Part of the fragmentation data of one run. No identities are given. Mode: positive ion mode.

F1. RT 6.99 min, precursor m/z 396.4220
115.0029;203 135.1743;333 145.1058;241
147.0988;186 157.0827;314 159.1377;364
169.0224;343 172.9933;183 187.0424;173
195.9432;297 201.2160;306 203.0914;185
204.1640;209 211.1148;408 242.0158;241
251.0908;245 269.0287;195 269.1983;181
282.0132;272 324.2115;171 336.0695;518
366.1872;202 367.0471;423 376.1615;287
377.1736;481 380.1482;438 381.2878;999
382.2958;585

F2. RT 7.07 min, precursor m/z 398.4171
124.0843;96 126.0874;185 129.0437;94
141.0887;205 142.1152;113 145.0217;435
155.1074;206 156.0502;130 157.1208;770
159.0074;197 159.1682;129 170.9775;178
171.1672;99 185.0530;129 186.1486;142
197.1347;221 211.1401;146 225.1688;169
253.2329;237 326.2849;153 327.2830;999
328.2653;103 355.2099;96 380.3467;94
382.3869;134 383.2694;330 383.4434;190
384.4207;127

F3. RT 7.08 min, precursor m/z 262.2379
119.1176;14 132.0767;16 134.0674;354
135.1095;20 143.0334;20 160.0897;183
172.9904;10 178.0316;77 180.0598;999
181.0857;53 188.0704;62 206.0421;300
216.0654;20 234.0493;34 243.0339;11

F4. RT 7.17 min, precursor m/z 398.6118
119.1467;245 126.0929;262 129.1479;423
131.0773;396 145.0912;328 155.0376;298
157.0668;649 159.0756;223 161.0535;261
173.0538;406 187.1499;300 209.1630;299
225.0585;220 253.1268;999 284.8982;241
303.8350;253 327.1966;598 336.0931;519
338.2620;334 342.2720;294 353.2212;300
355.9634;276 359.0221;240 363.0582;250
378.9719;265 380.3135;395 382.1718;979
383.2104;674

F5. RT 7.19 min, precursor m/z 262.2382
119.0531;21 132.0715;50 134.0769;488
135.0777;22 143.0833;21 146.0216;63
160.0705;336 161.2030;19 163.0366;13
165.9906;40 170.1523;17 177.9592;23
178.1399;18 180.0553;999 180.9292;12
206.0495;282 207.1421;13 214.0059;14
216.2191;54 220.9594;10 232.0215;10
234.0799;24 242.1423;32 243.1474;24
245.0882;19

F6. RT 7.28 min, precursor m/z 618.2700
209.0640;102 312.0557;41 313.0905;19
323.2673;17 330.0402;45 341.0736;64
356.1154;69 357.0690;49 358.1257;63
373.1292;26 374.1071;913 375.1283;218
391.1731;44 392.1057;73 392.7879;29
393.1457;28 409.0749;16 430.1475;50
462.1931;118 504.1896;19 564.1591;19
573.2882;21 582.1556;236 583.1790;138
599.2191;66 600.1637;999 601.2047;180
602.1506;17

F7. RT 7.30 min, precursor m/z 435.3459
209.0709;34 251.2222;31 291.1100;20
295.1431;18 307.1204;20 319.1185;24
323.1884;19 335.1905;41 337.2602;20
353.1250;52 355.2039;45 363.1403;40
371.1313;237 372.2012;102 373.1991;47
381.1776;71 389.2228;349 390.1619;105
391.1667;29 399.1520;167 400.2030;39
407.2147;317 408.1798;71 416.0897;27
417.1779;999 418.1248;150 418.2600;36
419.1399;35

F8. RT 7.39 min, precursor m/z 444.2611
187.9892;35 217.9867;10 274.0794;67
275.0777;13 288.0906;30 292.0422;999
293.0445;144 294.0885;17 396.0279;59
396.1692;12 412.0550;18 412.9979;37
414.0885;168 415.1016;24 426.0984;55
427.1238;12 428.1840;11

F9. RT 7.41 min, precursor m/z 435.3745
145.1264;24 209.0992;136 227.0943;46
291.1714;23 303.0737;20 315.1118;33
335.1802;52 347.1445;32 353.1780;45
355.1221;22 359.0854;20 363.1486;24
371.1763;146 372.1736;38 373.0224;21
381.1956;77 388.1615;37 389.2285;553
390.2054;150 399.1802;260 400.1653;76
407.2351;351 408.2180;109 416.1714;83
416.8022;53 417.1807;999 418.1661;261
419.1880;29

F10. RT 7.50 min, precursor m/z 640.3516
188.0023;107 231.0732;52 249.0694;429
250.0483;67 325.1359;63 336.1503;27
337.0845;29 352.1035;53 354.0815;29
384.2040;32 396.0822;101 398.0897;56
399.0456;48 406.1158;28 414.1092;767
415.1066;125 424.1514;27 507.0867;40
578.1299;46 579.1603;30 596.1565;25
604.1921;48 606.1208;28 620.1766;72
621.3373;48 622.1910;999 623.1661;345
624.1418;122

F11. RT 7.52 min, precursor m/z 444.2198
217.1339;15 218.1346;39 274.0312;17
275.9120;15 292.0513;999 293.0653;157
308.0770;22 337.1561;17 352.1989;19
356.1075;17 369.1916;16 396.2518;15
397.0867;45 399.2065;51 401.1816;17
406.0751;16 407.0211;32 410.2890;16
412.2384;47 413.0680;36 414.1012;113
415.1002;24 420.2974;16 424.1815;45
425.1245;90 426.2258;97 427.0901;47
427.2323;15

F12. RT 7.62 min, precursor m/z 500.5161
156.0274;301 202.0446;297 203.1113;46
209.0027;47 220.9940;213 246.9295;63
273.0918;84 273.9778;55 284.1458;455
293.1086;52 302.0709;999 303.0536;178
330.9424;60 339.1032;114 354.0602;50
371.0384;51 398.1649;47 400.0956;424
401.1179;120 402.0982;317 403.2268;48
424.1510;49 428.0283;62 443.1548;47
481.1119;121 482.1476;236 483.0803;74
484.1422;186

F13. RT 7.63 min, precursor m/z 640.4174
188.0096;74 192.9821;33 249.0676;340
250.0862;34 281.1659;55 325.0984;65
336.0551;54 352.1111;81 354.0782;40
383.1165;41 396.0817;234 398.2168;65
399.1399;57 413.0863;67 414.1091;604
415.1430;187 442.1173;36 504.1828;63
516.2345;32 581.9884;40 590.1644;45
596.1530;37 604.1150;59 605.1579;69
621.1769;70 622.1566;999 623.1282;319
624.2003;132

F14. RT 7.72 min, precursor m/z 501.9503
183.1518;24 201.1044;106 209.0042;23
219.1136;143 247.0831;121 248.1038;24
256.1106;15 265.0869;712 266.0784;83
277.1468;12 284.0561;20 321.1728;19
339.1585;36 384.9752;17 385.2051;32
386.2350;17 403.1455;679 404.1482;132
410.1755;12 438.2556;999 439.2374;274
443.2375;13 474.2472;62 475.2111;28
482.5647;25 483.1613;77 484.2192;38
485.1931;40

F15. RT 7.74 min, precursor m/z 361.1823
205.0688;49 206.9796;40 234.0284;21
254.0642;26 254.9906;19 258.1329;17
275.1030;16 281.3231;18 282.0815;24
296.1628;24 299.0337;19 300.1434;18
301.8970;16 313.2410;18 314.1506;122
315.1904;24 328.0930;999 329.0930;92
332.1875;37 341.1760;97 342.1099;87
342.3980;17 343.1391;306 344.1855;35
346.1436;93 347.0771;27 349.0347;15
352.1364;24

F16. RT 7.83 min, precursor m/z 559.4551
169.0413;256 187.0397;695 214.9531;183
252.1557;343 253.1412;90 279.0954;250
280.1010;586 281.0872;145 295.0986;104
320.1261;132 334.1335;133 337.1799;238
354.1940;84 355.1130;270 356.0580;80
373.1627;999 374.1443;175 391.1220;354
425.1869;82 426.1282;97 455.0584;86
481.2622;354 522.2869;78 523.1007;93
540.3178;173 541.2370;999 541.9124;114
542.2029;311

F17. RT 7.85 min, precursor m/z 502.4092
209.0417;63 219.0937;85 233.0649;55
247.0604;58 261.0989;54 262.0306;56
265.1040;407 279.1169;517 280.0825;66
294.0811;81 389.1515;402 390.1947;67
403.1494;262 404.1834;91 435.1627;119
438.2571;999 439.2348;273 440.1470;53
441.1028;60 455.1349;51 456.2841;130
467.2047;90 469.1418;49 471.2679;56
483.2025;145 484.2079;252 485.1816;223
486.1771;153

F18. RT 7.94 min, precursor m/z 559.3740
169.0918;82 187.0482;78 280.1052;100
320.1151;103 332.0623;136 350.0853;143
351.0956;178 355.2275;90 373.1211;280
407.2140;92 447.1012;87 457.1393;110
484.1814;155 499.1900;159 500.1735;119
513.1605;110 514.1483;137 522.1921;137
523.1859;135 525.2460;80 527.1712;104
528.2518;167 531.1639;154 532.1128;75
540.0933;391 541.2014;999 542.1886;350
543.1939;207

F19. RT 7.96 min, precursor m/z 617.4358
245.0286;72 356.1286;54 374.1403;180
389.8964;61 390.1499;161 391.1370;213
392.1210;122 408.1287;101 409.2206;93
410.2301;87 431.1682;999 432.1501;188
554.1573;99 555.1968;85 557.1722;56
573.1953;55 580.1584;90 581.1042;52
582.1468;67 584.2350;92 585.1708;87
586.1750;137 587.1707;86 589.1650;60
598.1956;341 599.1714;291 600.1921;694
601.1902;164

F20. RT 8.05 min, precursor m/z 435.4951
303.1582;12 335.1316;21 347.1614;60
353.1523;25 354.2349;12 355.2237;20
363.1832;20 371.2177;191 372.2274;50
373.2154;26 381.2538;65 382.1878;16
389.2409;362 390.2293;122 391.2757;17
398.7847;16 399.1826;168 400.1992;55
401.2092;27 407.1888;279 408.1832;58
417.1869;999 418.1774;232 419.1584;41

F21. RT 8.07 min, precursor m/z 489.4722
369.2556;22 370.2087;14 413.1751;194
414.2254;54 429.1774;15 457.1902;999
458.1702;288 459.1631;40

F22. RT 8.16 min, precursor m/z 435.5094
209.1164;15 235.0972;17 263.1227;24
317.1831;36 319.1102;14 335.1090;23
337.1514;22 347.1061;46 348.1596;15
353.2039;50 355.2003;29 357.1190;21
371.1923;350 372.1880;115 373.2119;38
381.2332;76 389.2303;785 390.2129;203
391.2134;40 399.1842;245 400.2059;51
407.2310;694 408.2183;223 409.1407;17
417.1786;999 417.8092;14 418.1723;253
419.1860;33

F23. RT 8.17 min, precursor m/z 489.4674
209.0831;26 264.1184;17 279.8976;18
280.1143;30 282.1449;18 287.0575;15
370.3445;15 376.1781;17 392.2260;20
411.1956;30 413.1597;150 414.2277;36
416.2408;17 423.1156;24 435.1027;51
436.0945;17 439.1996;44 446.1519;18
452.2820;15 455.2293;16 456.2301;15
457.1728;999 458.1816;228 459.1778;61
470.1451;27 471.2176;49 472.1912;36
472.9957;23

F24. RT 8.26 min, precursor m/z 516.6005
187.0648;26 197.0701;47 215.1108;56
233.0788;212 234.1396;31 261.0917;107
262.0557;43 279.0988;999 280.0996;139
281.1716;65 339.2204;46 385.0868;54
402.6833;29 403.1747;765 404.2071;169
405.1602;72 417.1630;33 452.2863;859
453.2952;355 454.3714;33 470.3657;70
482.2475;30 487.2179;34 488.2645;97
497.1128;33 498.1866;35 499.1472;42
500.1476;94

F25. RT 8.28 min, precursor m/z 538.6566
237.9415;11 281.1249;184 282.1050;23
346.9672;10 462.1419;11 474.2516;999
475.2255;216 476.2249;28 484.0792;11
494.2675;17 514.1843;11 519.0418;11
519.2673;13 520.2722;39 521.2905;36
522.2471;54

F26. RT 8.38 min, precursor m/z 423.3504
149.9904;84 169.0795;108 193.1471;172
216.8365;94 222.9919;428 235.1152;60
239.1469;254 241.1781;56 277.0207;226
280.9944;127 284.1780;124 295.1358;999
307.0341;115 319.1780;115 350.9584;389
351.1481;493 352.1493;291 353.1154;110
369.0825;277 369.1890;56 370.0219;139
377.3030;205 378.2091;180 401.3005;77
403.2805;51 403.9756;311 404.4009;129
405.2582;112

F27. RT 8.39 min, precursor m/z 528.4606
156.0299;209 202.1302;90 215.0865;32
231.0201;100 233.0958;48 249.0139;197
250.0723;36 263.0987;30 267.0926;228
279.0925;154 281.1181;33 284.1044;462
285.0955;70 302.0663;999 303.0243;177
304.1009;46 417.2058;195 427.2430;45
428.1713;229 429.0872;54 429.2437;39
456.1254;36 466.2590;248 502.2054;36
508.2719;43 509.2051;58 510.2224;80
511.1606;42

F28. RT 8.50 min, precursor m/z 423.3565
198.8020;122 214.9193;118 230.9880;265
249.0518;255 252.0573;333 289.0958;314
295.0917;442 296.0885;119 306.0885;167
307.1259;145 318.1805;146 325.0864;215
351.1080;194 360.1490;148 361.0722;229
369.1360;199 370.1805;183 377.2029;147
388.1852;515 389.0451;127 389.2128;139
390.1696;136 392.1711;131 403.1646;297
404.1122;397 405.3060;572 406.1600;999
407.2241;208

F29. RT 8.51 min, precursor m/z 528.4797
156.0475;162 194.9906;19 202.0271;82
215.0734;39 231.0509;112 233.0709;30
249.0522;83 254.1877;19 262.1094;46
267.0265;162 279.1398;111 284.0742;310
285.0875;40 302.0801;999 303.0733;182
416.7280;24 417.1497;135 427.1603;19
428.2045;158 438.2958;19 456.1748;22
466.2617;229 494.9907;19 502.1705;23
508.2533;25 509.1916;19 510.1655;60
511.1838;47

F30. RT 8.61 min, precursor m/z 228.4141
176.9243;110 199.2408;385 209.0732;999
210.0216;641 210.9953;611

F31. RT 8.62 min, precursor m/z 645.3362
234.0128;51 235.1448;12 262.0772;422
263.0281;60 348.0847;43 366.1425;245
366.9164;16 367.1757;21 384.0992;116
385.0790;12 419.1786;14 448.0845;13
523.2274;132 524.2587;62 545.3516;15
586.2053;14 598.0364;20 598.3131;17
600.1340;12 608.1671;14 609.2136;999
610.2421;320 615.1594;23 616.3127;15
625.2997;17 626.2346;44 627.2286;175
628.2016;56

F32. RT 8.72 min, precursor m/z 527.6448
156.0753;20 180.0688;190 180.9456;11
220.0599;121 221.1090;20 248.0519;115
249.0568;15 257.9594;10 280.0889;739
281.1357;114 284.0439;14 301.8276;12
302.9050;16 347.0154;16 347.7182;12
348.1051;135 349.1069;26 413.1420;36
508.4020;10 509.2113;999 510.2047;256
511.2231;73

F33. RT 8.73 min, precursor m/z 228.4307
105.0492;55 131.1154;104 135.0867;56
136.0834;14 145.0216;54 154.0528;13
156.0198;25 163.1823;20 166.0488;78
181.1779;38 185.8654;45 186.1196;75
191.1016;96 198.0869;71 199.0829;201
200.1107;12 203.7993;13 209.0776;999
210.0840;70 211.8657;60

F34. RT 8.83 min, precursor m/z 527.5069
175.1016;51 180.0933;215 220.0473;101
220.9931;35 244.1658;18 248.0738;181
249.1131;35 267.1060;45 280.0651;719
281.0697;106 284.0454;23 300.1112;17
302.0759;154 303.1670;34 348.1044;86
349.0826;24 413.1385;19 415.1167;24
428.1526;22 480.1528;27 481.0677;27
482.1607;31 483.2113;20 495.9276;19
508.2865;55 509.2042;999 510.1971;345
511.2811;50

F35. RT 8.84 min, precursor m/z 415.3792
115.0121;43 117.0655;27 119.1048;999
120.0762;156 127.0535;152 133.0385;156
151.0376;49 191.0293;23 207.0530;18
246.9982;20 251.1416;51 258.9757;31
275.0532;46 277.1283;79 278.9393;40
279.1517;52 280.0253;27 295.0162;360
296.0240;18 301.0975;31 303.3344;26
335.1467;22 353.0528;17 371.1988;25
384.0532;25 397.1126;86 397.2737;49
398.2863;94

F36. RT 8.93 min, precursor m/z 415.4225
115.0621;33 117.0880;41 119.0800;999
120.0734;105 127.1272;78 133.0049;118
145.0020;45 174.9166;40 197.1152;22
247.1668;66 251.0732;17 259.0234;31
277.0672;129 278.0252;29 279.0362;42
280.0171;20 281.0716;88 295.0307;370
320.1052;21 357.7410;28 367.8940;16
373.2100;16 375.1980;19 384.1128;18
397.1078;214 397.8601;19 398.1095;19
399.2367;19

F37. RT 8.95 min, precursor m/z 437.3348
161.0788;999 162.1252;82 209.1147;39
277.2137;85 279.0788;40 293.0532;33
303.0684;524 304.1144;44 326.0987;38
361.2589;31 373.0443;39 377.1377;39
390.0865;39 390.2881;49 391.1279;97
394.1288;53 399.1239;55 402.0791;45
403.1095;57 407.2238;32 408.2088;62
410.0219;39 417.1892;130 418.2157;86
419.2064;183 420.2382;107 421.9281;45
422.3066;32

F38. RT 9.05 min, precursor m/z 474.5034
219.1259;74 220.0817;11 228.0400;17
237.0807;118 238.0777;29 247.1323;12
264.7191;14 265.0917;999 266.1039;167
267.0473;11 318.0324;20 345.6808;15
357.1248;27 360.0221;13 363.2194;11
374.3770;21 375.1161;505 376.0363;107
376.2018;31 377.1122;12 403.2577;18
428.2322;11 445.2202;12 446.2537;117
447.2039;23 455.2466;16 456.3035;18
457.1796;12

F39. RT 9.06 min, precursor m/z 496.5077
188.0443;118 250.1152;47 251.1372;16
324.2353;14 341.2794;34 342.3032;10
351.2232;80 352.2120;14 379.2562;48
380.2257;15 397.1982;999 398.1665;276
399.2264;27 407.1414;11 409.1336;10
425.2082;87 426.1214;19 479.2172;11

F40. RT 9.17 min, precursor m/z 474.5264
219.0711;107 231.0530;348 237.0844;320
238.0624;49 249.0646;112 265.1031;999
266.0728;72 267.0794;245 279.0714;149
331.1907;71 335.2432;231 361.1648;635
362.1483;89 363.1934;123 375.1122;518
376.1721;114 377.2544;67 411.3029;69
415.1846;46 438.2411;89 439.1497;66
446.2296;162 447.3462;69 455.1484;155
455.3637;60 456.2927;105 457.2283;140
458.2356;84

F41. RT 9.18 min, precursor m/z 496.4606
187.9962;86 197.0685;51 249.0265;108
263.1107;62 266.0278;69 267.0783;62
287.1795;75 288.1107;106 296.2519;50
311.2922;73 341.3166;54 351.0831;88
352.2740;50 379.1309;219 380.0907;63
383.1577;122 384.1262;62 396.1205;57
397.1682;999 398.2048;272 425.1669;256
426.2149;93 437.1350;136 438.2160;51
450.2538;71 477.2308;244 478.3074;129
480.1445;86

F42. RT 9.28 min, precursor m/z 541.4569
234.0850;117 235.0767;15 262.0883;999
263.1153;133 362.1382;59 441.1701;13
523.1846;101 524.0179;17 524.2618;15

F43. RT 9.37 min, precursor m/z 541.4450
234.1030;103 235.1701;26 262.1028;999
263.0869;153 362.1219;53 523.1925;106
524.2202;44

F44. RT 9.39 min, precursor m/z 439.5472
134.0665;14 137.1731;13 161.0974;999
162.0548;111 163.1224;10 173.0578;15
209.1200;28 225.2365;15 227.0267;12
237.1274;11 243.1336;15 262.0739;21
268.2100;15 270.1282;11 279.1605;120
280.1392;71 395.1869;18 421.0804;18
422.3266;38 423.2722;13

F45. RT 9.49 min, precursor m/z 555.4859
161.0691;27 174.1011;32 203.1419;999
204.1009;204 261.1981;41 262.1686;23
278.0989;25 329.2005;30 330.2673;33
331.0909;24 335.2074;27 352.4310;24
353.2782;56 441.1541;228 443.2148;40
455.2667;36 457.1579;33 488.2733;26
491.0204;31 492.2381;25 494.2191;33
522.2139;54 524.3563;145 536.3263;182
537.3159;110 538.3051;127 539.3455;30
552.6157;19

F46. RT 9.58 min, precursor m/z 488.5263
154.1909;11 228.1497;56 229.1043;10
233.1085;58 234.1569;12 261.0928;14
278.2156;33 279.1212;999 280.1397;148
281.0787;14 345.2593;36 357.2990;21
374.1760;27 375.1386;594 376.1177;166
377.1049;33 391.2073;310 460.2855;93
461.2502;26 470.2281;34 471.0551;10

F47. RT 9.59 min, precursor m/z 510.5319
188.0340;103 189.0618;16 250.1201;49
251.1909;19 351.1074;50 351.3135;17
352.0966;13 379.1701;16 396.1500;10
397.1580;999 398.1867;246 399.1596;27
482.3475;13 491.1449;11 493.1816;11

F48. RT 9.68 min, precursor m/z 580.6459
233.0580;53 234.0747;11 258.0542;13
261.1027;12 262.1033;14 274.1397;76
279.1198;999 280.1268;183 285.1730;19
292.1399;27 293.1914;13 295.1575;102
302.1050;87 303.1426;145 304.1308;14
311.0574;11 320.1699;73 321.1288;64
417.2195;20 449.1721;50 466.0865;15
467.1515;908 468.0681;156 469.1685;21
516.3220;13 552.2488;324 553.2953;206
562.3260;11

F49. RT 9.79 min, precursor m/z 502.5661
210.0116;12 219.0623;73 220.2160;14
238.1051;23 256.1373;45 265.1286;999
266.0910;156 279.1495;26 280.0726;15
385.1429;13 389.2014;25 390.2884;10
402.2700;17 403.1462;373 404.1659;64
474.3055;134 475.2654;83 476.2446;25
484.2768;16

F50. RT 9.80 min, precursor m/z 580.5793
233.2078;37 265.0369;53 274.2208;63
279.1015;999 280.0800;110 281.1202;34
292.1417;38 294.8829;28 295.1384;45
302.1133;119 303.2715;48 304.0748;17
319.7604;21 320.0731;77 445.2411;22
449.1863;36 466.4484;22 467.1342;956
468.1786;144 469.1013;20 474.6782;18
502.2196;52 503.4177;20 528.2701;18
552.2429;447 553.2609;160 562.2836;23
573.1527;20

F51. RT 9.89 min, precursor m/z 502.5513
152.0351;26 219.1078;89 233.1638;63
238.2507;18 242.1672;25 256.2541;24
265.1230;999 266.1479;108 278.1378;30
279.1006;732 280.1337;102 343.2504;46
358.2308;16 371.1993;39 388.2687;16
389.1788;831 389.7840;30 390.1863;132
391.1545;19 403.1659;280 404.2128;95
457.3094;16 474.3161;209 475.2742;88
483.2409;19 484.1729;32 485.2980;16
486.2699;19

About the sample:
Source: Fungi
Acquired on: amaZon X
Preparation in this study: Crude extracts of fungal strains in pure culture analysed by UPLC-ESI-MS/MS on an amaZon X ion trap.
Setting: root endosphere isolate
Material: crude extract of pure fungal culture
Method: UPLC-ESI-MS/MS, amaZon X
Title: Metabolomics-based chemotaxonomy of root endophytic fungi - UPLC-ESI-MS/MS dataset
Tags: Endophytes, Fungi
